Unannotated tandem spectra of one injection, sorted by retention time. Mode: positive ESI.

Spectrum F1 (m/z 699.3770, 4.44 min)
x: [87.0464,89.0604,111.0471,123.0423,131.0696,133.0863,137.0587,155.0693,175.0977,177.1132,209.0773,217.1045,239.1485,251.0910,255.1197,261.1298,267.1218,305.1567,349.1824,381.2054,387.1992,393.2053,394.2141,403.2000,437.2338,481.2636,525.2925,569.3137,655.8493,674.3546,674.8535,696.3679,696.8699,697.3726,697.8624,699.3767]
h: [2.3,5.4,1.5,1.8,1.2,10.9,1.5,1.3,1.2,2.6,3.2,1.6,1.6,1.2,1.5,1.8,1.2,1.8,1.9,1.3,1.3,2.2,1.3,1.3,4.8,5.3,3.3,2.4,1.6,3.5,1.3,15.4,7.3,4.8,2.8,100.0]

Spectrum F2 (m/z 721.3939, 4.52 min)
x: [87.0455,89.0601,99.0440,111.0443,123.0411,133.0862,134.0894,137.0588,155.0702,175.0966,177.1124,199.0968,217.1057,221.1371,239.1483,261.1325,283.1772,287.1491,305.1580,331.1788,349.1830,375.2010,393.2095,419.2225,437.2320,438.2420,463.2530,481.2656,507.2814,525.2887,569.3135,718.3807,718.8797,719.3838,719.8839,721.3907]
h: [1.1,4.6,0.6,0.8,0.8,7.3,0.9,0.9,1.4,1.0,3.4,1.0,0.9,0.7,0.7,1.0,0.7,0.8,1.8,0.7,1.1,0.8,2.2,0.7,2.5,0.9,0.8,1.8,0.6,1.9,1.2,14.8,8.4,4.2,2.1,100.0]

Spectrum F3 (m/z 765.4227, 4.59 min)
x: [87.0462,89.0607,99.0431,111.0445,113.0596,133.0867,134.0916,137.0585,155.0701,177.1129,178.1161,199.0961,201.1111,221.1403,243.1248,283.1758,287.1471,305.1549,321.1230,331.1743,349.1840,371.2228,375.2025,393.2110,403.1914,429.2083,437.2383,481.2599,525.2900,569.3195,613.3367,762.4065,762.9089,763.4080,763.9142,765.4163]
h: [1.5,7.7,1.1,1.5,1.0,17.4,1.0,1.2,1.7,6.6,1.1,1.3,1.2,1.1,1.8,1.0,1.4,1.4,1.3,1.2,3.0,1.0,1.3,3.0,1.3,1.1,3.8,3.2,4.9,2.2,1.9,11.2,8.3,3.6,1.8,100.0]

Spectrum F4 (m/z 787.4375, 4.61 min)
x: [87.0457,89.0610,123.0430,131.0701,133.0864,137.0608,175.0974,177.1133,181.0859,197.0750,199.0948,209.0797,221.1402,239.1481,261.1322,283.1726,287.1496,305.1572,349.1888,365.8600,393.2079,415.1908,419.2257,437.2338,463.2537,481.2669,482.2626,525.2844,526.2857,551.3046,569.3130,613.3383,784.4224,784.9224,785.4225,787.4283]
h: [0.9,6.8,1.5,1.6,9.5,1.1,1.7,3.7,1.2,0.9,1.5,0.9,1.0,0.9,0.9,1.1,1.0,1.4,2.6,1.0,3.3,0.9,1.0,1.8,1.1,3.3,1.6,4.2,1.5,0.9,3.5,1.7,11.1,8.8,6.9,100.0]

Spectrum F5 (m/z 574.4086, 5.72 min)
x: [97.0668,99.0453,111.0801,123.0427,123.0810,125.0600,137.0580,139.0073,139.0743,143.1186,144.1229,181.0848,193.0829,195.0999,197.0794,209.0784,211.0946,235.1320,237.1083,239.1281,251.0891,251.1248,255.1212,265.1413,269.1375,283.1144,285.2310,286.2313,295.1489,309.1692,311.1461,311.2070,329.1524,427.3450,453.3198,572.0294]
h: [5.4,7.9,4.6,12.6,11.4,4.3,10.0,4.4,4.6,100.0,12.5,9.2,6.7,14.8,9.9,4.7,4.7,7.1,9.3,4.7,4.2,8.4,12.8,4.2,8.6,5.9,76.6,7.7,6.9,4.2,6.9,7.2,7.9,4.8,5.8,5.3]

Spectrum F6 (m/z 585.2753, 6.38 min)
x: [97.0658,113.0624,123.0421,123.0829,137.0576,177.0900,179.0672,179.1055,181.0844,193.0842,195.1000,197.0814,207.1013,209.0783,211.0954,223.0956,235.1324,237.1116,239.1219,251.1274,255.1190,267.1230,269.1354,271.1162,271.1415,281.1354,299.1399,300.1429,311.1461,323.1476,325.1628,329.1538,339.1759,341.1562,558.0168,583.2778]
h: [5.3,6.5,12.8,8.3,7.7,5.5,4.9,4.5,9.2,6.1,6.1,6.9,4.7,15.6,7.0,7.4,5.2,7.7,4.7,6.2,4.8,10.0,4.3,5.9,4.3,4.5,100.0,21.1,7.7,5.8,6.9,8.4,11.3,4.8,8.0,4.7]

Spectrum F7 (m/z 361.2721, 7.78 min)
x: [93.0719,95.0493,97.0649,99.0443,107.0866,121.1006,123.0443,123.0794,131.0869,133.0986,137.0968,139.0771,149.0957,151.0761,151.1465,159.1143,169.0876,205.1253,233.0842,275.1566,359.2572,361.2704]
h: [8.5,7.7,18.3,5.4,6.6,10.7,5.1,5.7,8.7,9.8,6.8,9.8,7.6,5.6,6.6,8.7,5.3,6.0,5.3,5.9,6.1,100.0]

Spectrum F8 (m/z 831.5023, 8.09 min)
x: [89.0615,97.0666,123.0421,123.0826,125.0001,133.0867,146.9825,177.1118,181.0860,184.0741,185.0778,193.0844,195.0999,197.0792,209.0770,211.0943,221.1159,223.0971,237.1116,239.1270,251.1229,255.1200,285.1264,309.2807,310.2875,381.1898,385.1839,397.1825,427.2357,441.2093,443.2244,455.2251,457.2385,645.4828,828.5467,831.4991]
h: [8.4,6.9,13.3,6.8,5.2,13.5,6.5,8.3,11.4,88.5,6.7,5.9,6.7,9.8,6.1,8.6,4.9,4.8,7.9,5.0,4.7,10.6,4.7,63.6,13.7,6.8,6.3,6.4,5.5,4.7,5.2,5.6,5.2,9.1,7.0,100.0]

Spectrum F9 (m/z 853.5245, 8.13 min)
x: [89.0601,97.0664,99.0460,113.0613,123.0428,123.0822,133.0863,137.0589,153.0569,177.0912,177.1138,179.1062,181.0850,184.0732,195.1011,197.0801,207.0997,209.0801,221.1165,223.0936,237.1145,255.1210,267.1205,293.1383,305.1649,309.2811,310.2858,341.1602,351.1787,403.1948,437.2102,481.2773,850.4969,851.0053,851.5028,853.5142]
h: [5.2,5.8,4.1,4.9,9.5,6.5,10.5,8.5,4.2,4.8,4.3,5.6,8.2,13.6,4.2,10.3,4.7,8.4,4.1,6.0,7.5,11.5,4.4,4.2,5.0,59.4,11.4,5.2,5.6,5.1,4.4,5.1,7.4,8.1,7.8,100.0]

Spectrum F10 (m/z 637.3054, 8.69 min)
x: [123.0419,137.0578,147.1170,177.0903,184.0759,195.1004,197.0780,209.0818,223.0948,237.1077,239.0480,249.1113,255.1201,267.1206,293.1346,295.1103,295.1542,311.1443,329.1581,335.1838,337.0241,337.1620,338.0261,341.1541,351.1750,367.1714,393.0876,394.0936,469.1171,525.1796,526.1833,527.1808,581.2426,582.2458,583.2482,637.3058]
h: [5.4,2.5,6.4,1.8,1.8,2.7,2.1,3.2,2.4,2.6,4.6,2.2,2.7,2.2,1.8,3.8,2.2,1.8,4.7,2.0,24.2,2.8,3.7,2.2,1.8,2.0,32.6,4.0,7.5,34.6,11.8,1.9,100.0,32.7,7.7,32.2]

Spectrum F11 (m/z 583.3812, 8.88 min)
x: [123.0427,123.0820,125.0231,137.0588,153.0533,165.0893,177.0897,179.0701,181.0836,193.0847,195.1001,197.0792,209.0798,223.0924,237.1109,255.1245,263.1260,267.1216,279.1201,281.0996,281.1379,283.1167,295.1191,295.1498,309.1272,309.1673,313.1662,319.1387,323.1471,325.1583,329.1585,341.1570,525.3776,558.0161,581.2695,583.3829]
h: [13.0,4.8,4.0,4.2,3.1,3.1,4.0,4.7,9.2,4.9,5.8,5.3,4.8,6.2,5.4,4.0,3.3,6.8,4.9,3.1,5.1,5.6,4.9,3.6,3.1,3.1,5.4,17.4,5.8,4.4,5.3,5.7,4.5,3.3,4.0,100.0]

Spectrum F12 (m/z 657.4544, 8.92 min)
x: [123.0435,123.0799,137.0590,139.0738,163.0756,177.0909,179.0686,179.1043,181.0841,183.0655,193.0874,195.1018,197.0784,209.0795,223.0974,237.1107,251.1268,253.1060,255.1195,265.1082,267.1222,293.1779,295.1539,297.1327,311.1451,323.1469,329.1584,339.1446,341.1574,351.1721,353.1568,369.1862,385.1815,387.2004,655.3653,657.4556]
h: [10.5,5.4,3.2,4.7,3.2,3.9,3.5,3.5,12.6,3.8,3.7,7.4,5.1,10.6,5.8,6.1,4.1,3.5,9.9,3.6,5.6,3.6,4.6,3.7,5.2,4.7,8.6,5.0,8.8,3.9,5.0,6.5,4.9,3.7,3.8,100.0]

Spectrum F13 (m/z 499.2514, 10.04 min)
x: [97.0651,109.1025,123.0426,123.0808,137.0573,137.0955,139.0759,163.0741,165.0526,165.0897,177.0904,179.0682,179.1073,181.0835,183.0626,193.0839,195.1001,197.0787,209.0778,221.1133,223.0934,235.1314,237.1107,251.1249,253.1433,255.1209,267.1176,283.1170,293.1371,293.1722,295.1519,309.1670,311.1451,367.1751,497.2694,499.2518]
h: [16.5,16.7,100.0,22.5,40.6,17.4,32.1,20.5,24.5,21.5,31.8,26.3,21.3,84.2,27.7,32.9,31.4,36.5,28.0,22.4,27.8,39.1,37.6,34.5,22.7,56.1,17.5,18.2,25.0,20.8,24.6,23.4,18.8,17.3,30.6,25.1]

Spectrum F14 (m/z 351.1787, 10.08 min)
x: [95.0863,97.1030,101.0601,109.1030,121.0646,121.0998,123.0433,123.0803,125.0005,125.0580,135.1192,139.0761,163.0748,165.0876,179.0696,179.1081,181.0836,184.0747,193.0858,209.0790,221.1168,223.0949,233.1167,235.0948,235.1305,237.1102,264.2690,265.2743,291.1203,292.1558,293.1360,293.1709,295.1539,333.1689,349.1998,351.1793]
h: [15.6,10.7,10.3,19.4,12.9,14.9,30.2,25.8,27.3,11.1,12.8,12.8,20.5,12.9,18.8,20.4,27.1,100.0,22.5,20.4,25.1,12.4,11.1,11.9,9.5,14.5,82.9,11.7,28.7,8.7,57.9,15.3,10.2,9.9,15.4,45.6]

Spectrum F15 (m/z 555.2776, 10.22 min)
x: [121.0633,123.0427,123.0804,137.0576,153.0907,163.0746,177.0893,179.0691,179.1050,181.0842,183.0646,193.0834,195.0992,197.0789,209.0776,221.1175,223.0936,235.1329,237.1096,239.1262,253.1422,255.1207,267.1208,293.1356,295.1175,295.1541,307.1524,309.1320,309.1700,311.1470,313.1623,325.1604,329.1570,552.6349,553.2963,555.2848]
h: [25.2,100.0,37.6,51.6,25.2,28.5,28.6,30.2,24.9,88.2,28.3,29.9,47.5,46.5,49.7,39.9,38.3,38.3,68.7,24.0,34.0,42.0,30.8,29.2,42.2,48.3,25.9,41.7,56.5,38.0,41.9,30.8,29.1,25.2,37.0,27.7]

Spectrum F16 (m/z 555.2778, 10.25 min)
x: [123.0420,123.0811,124.0862,137.0576,177.0885,179.0690,179.1050,181.0853,183.0628,193.0847,195.0994,197.0787,209.0788,223.0955,235.1307,237.1104,251.1273,253.1066,253.1436,255.1221,267.1203,277.1405,293.1380,295.1512,297.1320,309.1302,309.1659,311.1470,313.1661,323.1481,329.1572,351.1768,552.6391,553.2675,553.2951,555.2748]
h: [99.5,56.4,26.8,45.3,25.9,35.2,39.9,100.0,37.9,43.0,72.2,38.0,60.6,44.8,46.4,56.0,42.0,31.9,34.3,37.7,31.7,26.7,38.8,50.9,25.1,35.9,26.7,32.0,32.8,31.3,24.2,33.2,26.3,28.4,26.0,42.5]

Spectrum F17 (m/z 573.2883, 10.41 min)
x: [113.0614,123.0424,123.0822,125.0604,137.0589,139.0732,153.0536,165.0904,179.1045,181.0847,183.0632,195.0992,197.0792,209.0769,211.0960,223.0963,235.1305,237.1118,251.1291,253.1042,253.1422,255.1209,265.1420,267.1229,271.1201,281.1356,295.1497,309.1662,311.1452,313.1636,323.1475,325.1620,329.1570,571.3007,571.4706,573.2911]
h: [19.6,86.5,39.7,17.6,23.4,22.7,22.6,21.6,23.2,57.7,33.1,47.2,39.1,17.7,19.9,18.1,31.2,34.0,18.8,26.2,27.0,91.5,19.3,18.6,17.9,29.1,34.2,18.7,25.9,32.7,25.3,35.1,100.0,30.1,33.8,24.8]

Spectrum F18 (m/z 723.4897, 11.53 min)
x: [97.0647,99.0446,123.0423,123.0829,124.0872,137.0590,139.0754,181.0844,183.0654,193.0832,197.0789,211.0950,255.1206,329.1594,341.1584,383.1395,385.1806,387.2015,403.1926,439.2037,440.2109,495.2669,496.2702,497.2715,551.3289,552.3323,553.3334,607.3915,608.3942,609.3982,663.4532,664.4556,665.4595,685.4351,686.4402,687.4495]
h: [2.4,1.8,3.0,2.2,2.0,2.8,2.9,3.5,3.1,2.6,3.8,1.8,3.9,2.5,1.9,2.5,3.0,1.9,3.0,14.7,4.7,79.5,26.7,4.3,100.0,35.6,5.3,83.9,37.0,7.1,57.5,27.5,6.5,53.4,15.1,2.3]

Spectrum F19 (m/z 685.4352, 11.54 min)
x: [111.0805,123.0419,123.0805,124.0873,125.0213,137.0594,181.0840,183.0641,195.0999,197.0807,209.0786,223.0952,237.1085,251.1273,253.1046,255.1222,267.1208,281.1373,293.1357,295.1536,307.1527,313.1621,323.1465,325.1628,329.1580,341.1571,353.1621,355.1779,367.1756,369.1898,381.1928,385.1860,387.1992,683.3431,683.5919,685.4351]
h: [1.2,4.6,2.8,1.0,1.3,2.7,3.0,2.3,1.6,1.8,1.8,1.9,1.3,1.6,1.0,1.7,1.4,1.0,1.1,1.3,1.5,1.4,1.0,2.6,3.7,2.3,1.4,1.1,1.1,1.7,1.9,1.6,1.7,1.5,1.3,100.0]

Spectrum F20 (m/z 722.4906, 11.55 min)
x: [123.0424,123.0815,124.0883,137.0580,137.0976,181.0830,195.1008,197.0796,209.0789,211.0930,251.1246,255.1214,325.1606,329.1562,369.1882,381.1862,383.1430,385.1840,403.1960,415.1993,439.2055,440.2057,495.2679,496.2703,497.2740,551.3292,552.3329,553.3340,607.3917,608.3943,609.3994,663.4536,664.4562,665.4597,685.4365,686.4426]
h: [3.0,1.9,1.6,1.4,2.0,1.8,2.3,1.7,1.5,1.6,1.6,2.9,1.6,2.6,1.4,1.7,2.3,1.9,2.0,2.0,13.8,4.2,72.5,23.7,4.2,100.0,37.0,5.2,79.8,35.8,5.9,58.9,27.8,6.1,37.2,6.8]

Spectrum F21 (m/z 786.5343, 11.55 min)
x: [86.0971,122.0979,123.0428,123.0825,124.0875,125.0013,125.0905,137.0583,181.0849,184.0743,185.0771,193.0842,209.0786,211.0945,237.1118,255.1209,295.1508,329.1573,387.2001,399.1984,425.2186,439.2023,495.2677,496.2712,551.3292,552.3337,553.3417,607.3896,608.3947,609.3959,663.4525,664.4579,665.4583,783.5694,783.6434,784.5856]
h: [1.6,2.9,2.5,2.0,35.2,1.8,3.5,1.5,1.3,100.0,6.5,1.3,1.8,1.1,1.7,3.0,1.5,1.2,3.4,1.2,1.5,2.1,14.2,4.8,16.1,7.0,1.7,15.9,7.7,1.7,12.9,8.3,1.9,1.1,1.3,5.9]

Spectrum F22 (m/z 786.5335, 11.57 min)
x: [122.0976,123.0421,123.0810,124.0873,125.0012,125.0904,137.0584,181.0867,184.0742,185.0763,186.0789,193.0809,195.0979,197.0767,209.0792,211.0955,237.1108,255.1191,311.1471,369.1873,387.1980,425.2172,427.2328,439.2074,443.2209,495.2660,496.2679,551.3293,552.3326,553.3389,607.3926,608.3958,663.4539,664.4554,783.5926,784.5799]
h: [2.0,2.7,1.7,26.8,2.3,2.1,2.0,1.3,100.0,7.7,1.1,1.1,1.5,1.2,1.5,1.2,1.4,2.2,1.1,1.3,1.4,1.7,1.7,2.2,1.2,10.4,3.5,12.8,5.7,1.2,9.6,4.5,9.4,4.9,1.2,5.4]

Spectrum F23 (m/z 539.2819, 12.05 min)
x: [97.0661,123.0431,123.0809,124.0862,137.0576,139.0741,177.0885,181.0837,193.0833,195.1007,197.0787,209.0776,223.0927,235.0954,235.1314,237.1090,239.1245,251.1269,253.1053,253.1416,255.1226,267.1187,277.1420,279.1168,281.1397,281.2957,282.2800,283.2851,284.2916,293.1722,295.1167,295.1531,299.3070,311.1473,537.2693,539.2844]
h: [9.0,22.7,9.6,7.3,9.2,5.2,10.3,14.2,9.3,8.4,6.2,7.1,5.9,6.2,8.8,13.6,6.8,8.4,5.8,6.4,10.7,7.7,5.7,7.2,7.5,18.0,100.0,19.0,5.8,5.1,6.0,12.2,23.2,5.5,9.0,7.5]

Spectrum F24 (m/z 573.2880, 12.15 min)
x: [123.0423,123.0834,137.0577,138.0657,139.0734,165.0535,179.0688,179.1071,181.0840,183.0622,193.0845,195.0993,197.0802,209.0789,209.1188,223.0940,235.1295,237.1087,239.1259,251.0890,251.1252,253.1067,253.1414,255.1215,267.1236,269.1371,283.1132,295.1523,311.1448,313.1606,325.1606,329.1586,571.2745,571.3085,571.4195,571.5023]
h: [65.2,14.0,41.0,18.6,15.5,16.5,14.3,17.6,70.6,17.8,24.5,36.7,43.7,22.1,14.0,18.4,17.7,32.4,19.8,15.7,24.9,20.4,15.6,57.2,14.2,23.6,18.4,28.0,15.9,23.1,16.3,100.0,22.1,24.5,14.0,20.7]

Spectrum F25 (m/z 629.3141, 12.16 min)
x: [123.0428,123.0808,137.0581,139.0754,153.0525,177.0911,179.0667,181.0844,183.0646,195.0997,197.0789,209.0769,221.1147,223.0976,237.1126,251.1250,253.1051,255.1216,267.1188,295.1526,297.1318,309.1296,311.1463,313.1622,323.1493,325.1646,329.1577,330.1580,339.1407,341.1611,369.1887,385.1818,627.3298,627.4996,627.5265,629.3064]
h: [61.0,15.4,36.4,13.1,13.7,16.8,15.7,40.7,12.9,24.1,35.5,34.4,14.8,12.7,15.6,15.7,13.9,64.1,17.7,22.6,14.1,16.1,31.5,41.7,27.0,21.3,100.0,24.0,16.9,32.7,20.9,17.3,12.7,15.5,16.0,15.6]

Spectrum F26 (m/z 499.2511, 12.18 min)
x: [97.0661,123.0421,124.0885,137.0578,139.0736,163.0739,177.0893,179.0685,179.1055,181.0830,183.0625,193.0840,195.0999,197.0795,209.0785,211.0959,223.0948,235.1299,237.1100,239.0880,251.0857,251.1249,253.1046,253.1429,255.1202,265.1067,267.1215,269.1350,283.1150,293.1346,295.1508,309.1649,325.1603,371.1989,497.2731,499.2557]
h: [19.3,100.0,43.4,24.9,32.0,22.9,30.9,37.0,45.2,61.9,22.7,34.9,41.7,51.8,37.5,21.3,24.7,32.5,64.5,27.2,17.6,26.5,25.6,17.5,82.9,17.4,25.9,25.5,18.1,21.5,46.9,25.5,21.1,19.6,41.3,33.7]

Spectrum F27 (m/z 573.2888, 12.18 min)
x: [121.0644,123.0426,123.0793,137.0581,138.0655,139.0753,165.0529,179.0685,179.1060,181.0844,183.0633,193.0860,195.1017,197.0789,207.0997,209.0795,211.0953,223.0953,237.1104,251.1273,253.1046,253.1412,255.1218,269.1363,293.1371,295.1518,297.1290,311.1460,313.1621,327.1442,329.1590,330.1624,571.3058,571.4707,571.5025,573.2919]
h: [16.4,100.0,20.8,46.7,24.0,18.4,18.8,20.5,14.1,61.4,44.7,16.5,50.3,66.4,19.9,33.5,28.2,25.4,33.7,22.8,20.8,20.9,66.8,23.7,14.8,24.7,14.6,22.2,33.2,16.8,99.6,24.1,28.2,25.5,23.4,29.5]

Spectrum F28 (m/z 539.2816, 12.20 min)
x: [121.0647,123.0428,123.0810,124.0869,137.0586,177.0894,179.0684,181.0831,183.0634,193.0840,195.0999,197.0793,209.0780,221.1139,223.0939,235.1294,237.1113,239.1225,251.1237,253.1420,255.1206,267.1176,277.1438,279.1216,282.2810,283.1154,293.1328,295.1169,295.1530,307.1513,309.1328,311.2974,335.1871,351.1742,537.2604,539.2810]
h: [15.4,53.0,17.4,18.8,27.2,20.1,25.1,45.5,20.0,36.2,38.8,21.7,36.0,21.1,28.7,18.2,32.1,16.6,30.9,15.1,21.4,22.5,15.9,25.0,100.0,15.3,19.2,19.3,39.1,20.9,17.7,16.6,22.7,17.8,34.5,34.4]

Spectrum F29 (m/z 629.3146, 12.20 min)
x: [121.0641,123.0415,137.0575,165.0502,179.0670,181.0834,183.0638,193.0833,195.1003,197.0792,209.0796,211.0945,221.1177,223.0935,235.1315,237.1107,251.1249,253.1066,253.1415,255.1198,267.1205,295.1527,309.1323,311.1452,313.1623,323.1478,325.1619,327.1409,327.1783,329.1576,341.1566,385.1804,387.1985,627.3380,627.5328,629.3139]
h: [15.6,51.2,26.5,12.8,12.3,38.5,31.2,23.4,23.2,44.8,30.2,23.9,16.6,20.6,13.4,24.7,20.9,20.2,14.6,45.9,15.0,26.2,14.2,23.6,39.7,24.0,33.0,15.3,12.5,100.0,22.6,11.6,19.8,20.9,15.6,15.1]

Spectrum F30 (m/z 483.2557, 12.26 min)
x: [121.0623,123.0424,123.0802,124.0878,125.0219,137.0567,179.0687,179.1035,181.0844,183.0628,193.0837,195.0984,197.0778,209.0799,221.1196,223.0956,235.1300,237.1108,251.0867,253.1051,255.1218,267.1200,277.1396,279.1185,281.1383,291.1584,293.1378,293.1715,295.1531,307.1504,309.1653,325.1659,351.1750,481.2419,481.2827,483.2602]
h: [18.0,100.0,28.0,28.6,22.3,29.6,42.3,18.8,50.0,40.8,46.1,32.3,36.6,45.0,24.7,58.3,42.2,65.9,16.7,24.1,31.7,31.8,29.9,27.1,21.4,18.5,26.0,17.2,52.0,18.9,19.6,17.1,17.6,39.6,23.1,36.0]

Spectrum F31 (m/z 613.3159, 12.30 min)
x: [121.0625,123.0425,137.0588,165.0506,179.1046,181.0840,183.0639,193.0826,195.1011,197.0786,209.0785,223.0933,235.1323,237.1111,239.1278,251.1302,253.1404,255.1215,267.1204,279.1584,295.1490,307.1498,309.1320,309.1681,311.1451,313.1620,323.1452,327.1410,329.1580,341.1575,343.1727,353.1590,367.1735,369.1884,611.2899,611.3304]
h: [20.4,88.0,34.7,19.4,20.0,74.1,27.7,27.3,52.4,57.8,42.8,35.4,30.4,37.3,26.7,19.1,23.4,40.4,25.0,19.2,30.3,38.6,32.5,20.1,56.5,54.2,37.6,19.5,100.0,32.4,19.9,23.8,25.8,24.6,20.1,21.4]

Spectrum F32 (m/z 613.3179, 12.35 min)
x: [123.0421,137.0576,138.0655,177.0913,179.0708,181.0838,183.0633,193.0845,195.1021,197.0800,209.0783,223.0951,237.1105,251.1266,253.1074,253.1384,255.1208,267.1205,293.1390,293.1707,295.1170,295.1541,307.1532,309.1328,309.1677,311.1469,313.1643,323.1445,325.1638,329.1576,337.1620,341.1577,367.1732,369.1871,611.3086,613.3177]
h: [86.1,47.5,15.3,17.0,23.0,66.7,24.5,24.0,50.4,43.9,71.1,34.7,47.6,30.2,23.3,22.4,47.2,20.3,26.0,15.6,17.4,36.0,20.1,28.5,17.2,47.2,39.6,17.6,27.4,100.0,16.6,37.7,17.9,21.6,22.6,26.2]

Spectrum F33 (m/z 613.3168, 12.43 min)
x: [123.0427,137.0582,177.0902,179.0680,181.0836,183.0647,193.0871,195.0998,197.0802,209.0800,211.0962,221.1154,235.1297,237.1102,249.1110,251.0884,251.1275,253.1044,253.1419,255.1231,265.1069,269.1371,295.1115,295.1527,307.1517,309.1330,309.1702,311.1488,313.1626,323.1464,325.1601,329.1560,341.1551,369.1904,611.2997,613.3102]
h: [95.1,54.1,25.0,29.1,74.3,22.5,24.1,35.7,62.2,56.5,26.2,32.7,21.5,46.8,23.5,21.3,27.7,32.4,27.4,51.6,29.8,21.8,22.1,53.3,21.8,29.6,33.2,34.3,54.5,28.0,39.0,100.0,37.8,30.1,30.0,27.5]

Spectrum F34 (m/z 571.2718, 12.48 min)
x: [121.0644,123.0422,137.0578,165.0541,177.0927,179.0688,179.1046,181.0845,183.0644,193.0852,195.1004,197.0793,209.0790,211.0963,223.0945,235.1295,237.1099,251.0888,251.1248,253.1056,255.1201,265.1069,267.1229,269.1363,295.1162,295.1505,309.1339,309.1682,311.1474,313.1644,323.1449,325.1607,327.1426,329.1566,569.2979,571.2675]
h: [24.7,100.0,59.6,20.3,20.1,20.0,32.5,70.4,35.3,29.6,53.3,83.9,84.4,36.9,32.1,22.9,51.5,22.5,27.6,30.6,65.0,16.9,48.6,30.5,17.7,40.3,17.9,24.0,23.4,52.3,24.2,47.4,21.5,91.3,36.0,22.9]

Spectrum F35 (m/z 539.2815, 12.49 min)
x: [121.0624,123.0434,137.0573,163.0727,177.0904,179.0681,179.1053,181.0841,183.0635,193.0836,195.0992,197.0803,205.0841,207.0998,209.0782,221.1158,223.0961,235.1315,237.1106,251.1254,255.1229,256.2626,265.1047,267.1211,277.1432,279.1237,279.1570,282.2813,293.1374,293.1726,295.1155,295.1510,311.1476,351.1780,537.2654,539.2856]
h: [27.5,100.0,39.8,26.8,42.2,35.8,19.7,60.2,23.3,46.9,48.0,23.4,22.8,21.5,34.4,36.0,52.7,37.7,70.1,43.8,20.3,27.4,26.2,28.7,32.0,32.5,32.5,37.5,42.6,27.1,41.3,64.2,20.0,28.6,47.2,41.1]

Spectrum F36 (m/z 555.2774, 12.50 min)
x: [123.0432,123.0813,137.0588,163.0731,165.0507,179.0690,179.1055,181.0848,183.0634,193.0837,195.1006,197.0794,207.1008,209.0783,223.0963,235.1312,237.1099,249.1109,251.1261,253.1059,253.1392,255.1195,267.1211,277.1427,283.1151,293.1372,293.1710,295.1169,295.1525,309.1719,311.1473,313.1602,329.1528,369.1931,552.6331,553.2977]
h: [95.5,22.9,66.8,22.9,32.1,35.6,39.0,100.0,28.6,52.1,43.7,80.2,28.5,59.9,43.9,35.8,75.1,23.8,64.5,33.8,33.4,71.8,32.1,25.7,27.6,42.1,24.6,33.1,58.4,29.4,32.7,43.6,35.1,32.4,26.1,37.3]

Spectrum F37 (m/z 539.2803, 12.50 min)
x: [121.0630,123.0427,137.0563,177.0892,179.0676,179.1059,181.0846,191.0707,193.0835,195.0985,197.0799,207.0991,209.0798,221.1132,223.0964,237.1090,239.0884,251.1261,255.1246,256.2665,265.1071,267.1221,279.1208,281.1034,282.2825,291.1562,293.1361,295.1185,295.1506,296.1573,307.1526,309.1310,311.1440,351.1755,537.2619,539.2795]
h: [26.0,100.0,27.9,36.1,46.6,23.4,64.9,18.2,30.7,47.7,35.0,27.1,37.9,29.5,33.7,65.8,21.8,21.7,18.2,22.2,22.3,39.5,18.7,18.3,32.3,22.3,41.6,30.8,45.8,18.6,26.8,23.4,24.8,27.8,38.2,30.3]

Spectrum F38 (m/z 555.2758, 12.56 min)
x: [121.0635,123.0424,137.0568,163.0744,177.0883,179.0689,179.1056,181.0848,183.0617,193.0863,195.0999,197.0785,209.0795,211.0932,221.1151,223.0957,235.1304,237.1117,251.1258,253.1073,253.1420,255.1202,277.1395,283.1180,293.1349,293.1758,295.1158,295.1546,309.1300,309.1711,311.1468,313.1639,329.1581,427.2294,553.2606,553.2990]
h: [32.0,100.0,26.4,25.9,21.0,37.7,28.1,71.2,21.7,45.9,43.3,37.6,69.1,24.5,30.4,36.3,35.9,71.1,25.3,28.5,23.1,71.6,22.0,21.6,22.8,24.4,26.1,33.6,23.0,26.8,47.4,29.7,34.6,20.9,28.4,29.4]

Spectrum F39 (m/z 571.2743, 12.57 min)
x: [121.0622,123.0426,137.0565,138.0641,165.0532,177.0872,179.0690,179.1035,181.0850,183.0637,193.0836,195.0986,197.0793,209.0789,211.0930,223.0946,235.1335,237.1093,239.0908,251.0918,251.1260,253.1023,253.1404,255.1201,267.1207,269.1375,283.1149,295.1535,309.1643,311.1483,313.1641,323.1488,325.1642,329.1573,369.1915,569.2756]
h: [17.3,100.0,43.8,21.2,16.0,27.4,27.9,18.2,60.7,41.7,20.2,42.2,26.2,34.1,21.5,31.3,24.2,38.2,17.8,24.8,28.9,22.4,17.2,62.9,38.1,19.1,21.7,33.8,16.0,31.3,33.5,18.3,18.6,64.3,21.6,24.7]

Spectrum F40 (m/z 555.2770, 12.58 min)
x: [121.0621,123.0426,137.0566,163.0741,177.0900,179.0679,179.1042,181.0825,183.0632,193.0843,195.0998,197.0786,209.0788,211.0958,221.1150,223.0959,235.1320,237.1102,239.0910,251.0907,251.1264,253.1063,255.1208,265.1041,267.1214,279.1207,293.1350,295.1157,295.1546,309.1315,311.1477,313.1627,329.1592,351.1787,553.2913,555.2761]
h: [19.2,100.0,30.8,17.7,22.2,21.5,15.7,41.0,23.4,34.4,50.1,40.8,28.6,20.7,28.6,38.2,25.8,51.9,20.7,17.4,25.8,20.9,37.8,19.7,35.6,22.9,17.9,25.9,29.8,17.5,33.2,20.1,20.8,17.7,22.8,24.9]

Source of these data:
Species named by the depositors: Homo sapiens
Acquired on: maXis
Extract: ethanol
Method: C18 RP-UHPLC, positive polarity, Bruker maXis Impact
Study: CIAO C18-LC-MS/MS Positive Polarity
